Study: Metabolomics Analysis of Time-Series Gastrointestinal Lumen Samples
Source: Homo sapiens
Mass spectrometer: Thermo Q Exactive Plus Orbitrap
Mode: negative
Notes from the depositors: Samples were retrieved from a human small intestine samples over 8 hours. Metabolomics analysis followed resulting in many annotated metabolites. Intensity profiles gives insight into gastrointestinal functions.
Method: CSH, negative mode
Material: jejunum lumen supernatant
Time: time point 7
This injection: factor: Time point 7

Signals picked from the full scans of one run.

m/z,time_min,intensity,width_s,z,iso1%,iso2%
365.2348,2.84,5.6e5,3,1,11,47
433.2529,2.84,1.4e5,3,-,-,-
351.2502,2.85,7.8e5,3,1,17,-
443.2121,2.85,2.3e5,3,-,-,-
327.2058,2.85,1.8e5,2,-,-,-
337.2348,2.85,1.6e5,3,-,-,-
505.3349,2.86,1.2e5,2,-,-,-
156.9958,2.87,1.2e5,3,-,-,-
227.2005,2.87,9.9e4,15,-,-,-
265.1466,2.88,8.5e4,7,-,-,-
215.0806,2.88,7.6e4,5,-,-,-
214.0646,2.88,9.2e4,3,-,-,-
242.1749,2.89,7.6e5,2,1,16,-
137.0258,2.89,3.5e5,8,-,-,-
374.8931,2.89,1.6e5,22,-,-,-
295.2631,2.90,2.1e5,3,-,-,-
307.2629,2.90,1.7e5,2,-,-,-
172.9521,2.90,7.1e4,13,-,-,-
234.9196,2.91,3.3e5,27,-,-,-
434.8593,2.91,9.4e4,2,-,-,-
669.4564,2.92,8.5e4,2,-,-,-
310.9010,2.93,2.9e5,13,-,-,-
215.0806,2.93,7.2e4,3,-,-,-
286.9107,2.94,6.4e5,26,-,-,-
355.3206,2.94,1.4e5,5,-,-,-
159.9740,2.94,1.2e5,6,-,-,-
605.4036,2.94,2.3e5,3,1,43,-
379.2605,2.95,5.5e5,2,1,24,39
135.0342,2.95,2.6e5,21,-,-,-
292.9448,2.95,1.7e5,25,-,-,-
212.1041,2.95,1.1e5,6,-,-,-
389.2894,2.96,2.4e5,4,-,-,-
212.9264,2.96,2.4e5,9,-,-,-
409.2432,2.97,1.7e5,5,-,-,-
447.2168,2.97,1.2e5,6,-,-,-
352.9280,2.97,8.5e4,5,-,-,-
142.0394,2.97,1.0e5,3,-,-,-
171.1012,2.97,9.9e4,13,-,-,-
288.9076,2.98,3.2e5,26,-,-,-
137.0258,2.98,2.8e5,3,-,-,-
211.2260,2.98,2.3e5,2,-,-,-
297.2788,2.98,9.4e4,4,-,-,-
299.0050,2.99,1.7e5,3,-,-,-
215.0032,3.00,3.5e5,28,-,-,-
445.2197,3.00,2.9e5,9,1,20,-
287.9103,3.00,1.3e5,2,-,-,-
268.9002,3.00,1.2e5,8,-,-,-
479.3184,3.00,9.9e4,2,-,-,-
470.2666,3.00,9.9e4,8,-,-,-
394.2614,3.00,1.5e5,6,-,-,-
316.9224,3.00,9.0e4,14,-,-,-
215.0810,3.00,6.6e4,5,-,-,-
116.0237,3.02,1.1e5,3,-,-,-
157.1217,3.02,7.1e5,3,-,-,-
295.2630,3.02,2.8e5,4,-,-,-
414.8856,3.02,1.9e5,10,-,-,-
118.0282,3.02,1.3e5,7,-,-,-
126.9996,3.03,6.0e5,30,-,-,-
325.1830,3.03,2.6e5,28,-,-,-
370.2421,3.03,2.6e5,3,-,-,-
298.1287,3.03,1.7e5,5,-,-,-
496.8883,3.03,1.1e5,6,-,-,-
440.9477,3.03,1.1e5,3,-,-,-
293.1744,3.04,5.6e5,4,-,-,-
314.9265,3.04,3.3e5,36,-,-,-
396.9290,3.04,2.6e5,8,-,-,-
316.1027,3.04,1.8e5,4,-,-,-
344.1342,3.04,1.7e5,3,-,-,-
305.0221,3.04,9.5e4,6,-,-,-
449.3101,3.05,5.1e5,4,1,36,-
464.3288,3.05,4.6e5,3,-,-,-
419.3179,3.05,4.4e5,4,-,-,-
135.0343,3.05,3.0e5,4,-,-,-
140.9997,3.05,7.5e5,31,-,-,-
433.3334,3.05,4.3e5,2,-,-,-
418.9115,3.05,1.4e5,4,-,-,-
358.9446,3.05,1.3e5,5,-,-,-
380.2505,3.05,1.2e5,2,-,-,-
265.1466,3.05,8.5e4,4,-,-,-
279.2315,3.05,6.8e4,9,-,-,-
695.5622,3.06,6.2e5,2,1,37,-
491.3577,3.06,5.1e5,3,1,22,-
254.9598,3.06,4.9e5,4,-,-,-
276.9419,3.06,1.4e5,3,-,-,-
294.1782,3.06,9.4e4,3,-,-,-
311.1675,3.07,2.7e5,21,-,-,-
336.9086,3.07,1.5e5,5,-,-,-
404.8952,3.07,7.9e4,3,-,-,-
141.0121,3.08,8.3e4,5,-,-,-
708.5186,3.09,3.1e5,2,-,-,-
156.9418,3.09,2.7e5,7,-,-,-
137.0258,3.09,2.3e5,6,-,-,-
213.0222,3.09,1.4e5,5,-,-,-
336.9629,3.09,9.9e4,3,-,-,-
508.3389,3.10,2.0e5,2,-,-,-
116.9708,3.10,1.4e5,7,-,-,-
197.0473,3.10,1.2e5,4,-,-,-
470.2659,3.10,1.2e5,4,-,-,-
469.2096,3.10,1.1e5,5,-,-,-
286.9108,3.11,6.3e5,5,-,-,-
212.0549,3.11,3.7e5,13,-,-,-
232.9781,3.11,2.9e5,7,-,-,-
292.9448,3.11,1.8e5,5,-,-,-
369.2995,3.11,1.4e5,2,-,-,-
227.2005,3.11,1.1e5,6,-,-,-
116.0238,3.11,1.0e5,3,-,-,-
172.9605,3.11,6.8e4,2,-,-,-
210.9303,3.12,5.7e5,6,-,-,-
923.5031,3.12,5.0e5,2,1,47,-
234.9196,3.12,2.9e5,7,-,-,-
137.0257,3.12,2.3e5,1,-,-,-
447.2167,3.12,1.5e5,4,-,-,-
945.4849,3.12,1.2e5,2,-,-,-
268.9003,3.12,1.2e5,3,-,-,-
171.1013,3.12,1.1e5,2,-,-,-
212.1028,3.12,1.4e5,3,-,-,-
209.9332,3.12,1.1e5,4,-,-,-
212.0992,3.13,2.1e5,7,-,-,-
155.9453,3.13,2.1e5,7,-,-,-
233.9228,3.13,1.9e5,6,-,-,-
409.2430,3.13,1.6e5,7,-,-,-
171.1375,3.13,1.4e5,12,-,-,-
213.1353,3.13,1.3e5,7,-,-,-
226.0895,3.13,1.1e5,3,-,-,-
212.1105,3.13,1.1e5,5,-,-,-
445.2196,3.13,4.0e5,5,-,-,-
288.9076,3.13,3.9e5,5,-,-,-
310.9009,3.13,2.2e5,6,-,-,-
758.5015,3.13,1.9e5,2,-,-,-
173.9559,3.14,3.1e5,8,-,-,-
212.0515,3.14,1.9e5,5,-,-,-
427.2324,3.15,3.6e5,3,1,27,-
215.0032,3.15,3.3e5,7,-,-,-
202.9860,3.15,2.0e5,5,-,-,-
364.8879,3.15,1.3e5,3,-,-,-
218.0052,3.15,1.3e5,11,-,-,-
211.0658,3.15,1.1e5,2,-,-,-
297.9964,3.15,1.1e5,2,-,-,-
236.9702,3.15,1.1e5,3,-,-,-
292.8902,3.15,2.5e5,8,-,-,-
262.0199,3.15,1.7e5,6,-,-,-
223.0188,3.15,1.6e5,17,-,-,-
469.2639,3.16,3.8e5,8,-,-,-
137.0258,3.16,2.8e5,2,-,-,-
708.5188,3.16,2.4e5,2,-,-,-
493.3347,3.16,1.7e5,5,-,-,-
213.0192,3.16,1.5e5,17,-,-,-
370.8672,3.16,1.1e5,6,-,-,-
344.9291,3.16,1.1e5,6,-,-,-
382.9137,3.17,1.2e5,5,-,-,-
305.0219,3.17,7.9e4,5,-,-,-
483.3262,3.17,1.6e5,6,-,-,-
374.8930,3.17,1.5e5,6,-,-,-
297.1518,3.17,1.2e5,3,-,-,-
487.3063,3.18,7.8e5,4,1,38,-
378.2743,3.18,4.9e5,5,-,-,-
344.1337,3.18,2.1e5,3,-,-,-
486.3098,3.18,1.9e5,3,-,-,-
213.1324,3.18,1.7e5,4,-,-,-
443.2995,3.19,7.0e5,3,1,25,-
281.2474,3.19,6.0e5,5,-,-,-
464.3283,3.19,5.6e5,4,-,-,-
500.3260,3.19,4.1e5,3,-,-,-
298.1285,3.19,2.2e5,1,-,-,-
482.3312,3.19,1.9e5,6,-,-,-
450.3133,3.19,1.9e5,4,-,-,-
448.2719,3.19,1.9e5,3,-,-,-
316.1026,3.19,1.9e5,4,-,-,-
293.1747,3.20,6.9e5,4,1,33,-
211.2256,3.20,3.0e5,4,-,-,-
459.2239,3.20,2.9e5,3,-,-,-
114.3287,3.20,2.8e5,3,-,-,-
463.3058,3.20,2.6e5,3,-,-,-
671.5186,3.20,5.0e5,2,-,-,-
135.0343,3.20,3.4e5,8,-,-,-
284.1765,3.20,3.2e5,2,-,-,-
114.3308,3.20,1.5e5,3,-,-,-
139.0053,3.21,6.9e5,3,-,-,-
421.2973,3.21,5.5e5,3,1,22,-
725.5726,3.21,3.4e5,3,-,-,-
729.6226,3.21,3.1e5,2,-,-,-
529.2715,3.21,1.1e5,3,-,-,-
242.9838,3.21,9.8e4,3,-,-,-
212.0582,3.22,7.1e5,71,-,-,-
383.2419,3.22,5.7e5,3,-,-,-
358.1498,3.22,5.3e5,4,-,-,-
449.3106,3.22,5.3e5,5,-,-,-
481.3286,3.22,5.0e5,6,-,-,-
256.2352,3.22,3.0e5,36,-,-,-
445.3521,3.22,1.7e5,6,-,-,-
319.2395,3.22,1.1e5,2,-,-,-
373.3129,3.22,1.0e5,4,-,-,-
341.2212,3.22,5.0e5,3,-,-,-
439.2814,3.22,3.9e5,2,-,-,-
393.2939,3.22,3.0e5,11,-,-,-
369.3356,3.22,2.2e5,4,-,-,-
395.2734,3.23,2.2e5,2,-,-,-
141.0121,3.23,1.1e5,5,-,-,-
254.9598,3.24,2.3e5,6,-,-,-
212.0991,3.24,2.1e5,3,-,-,-
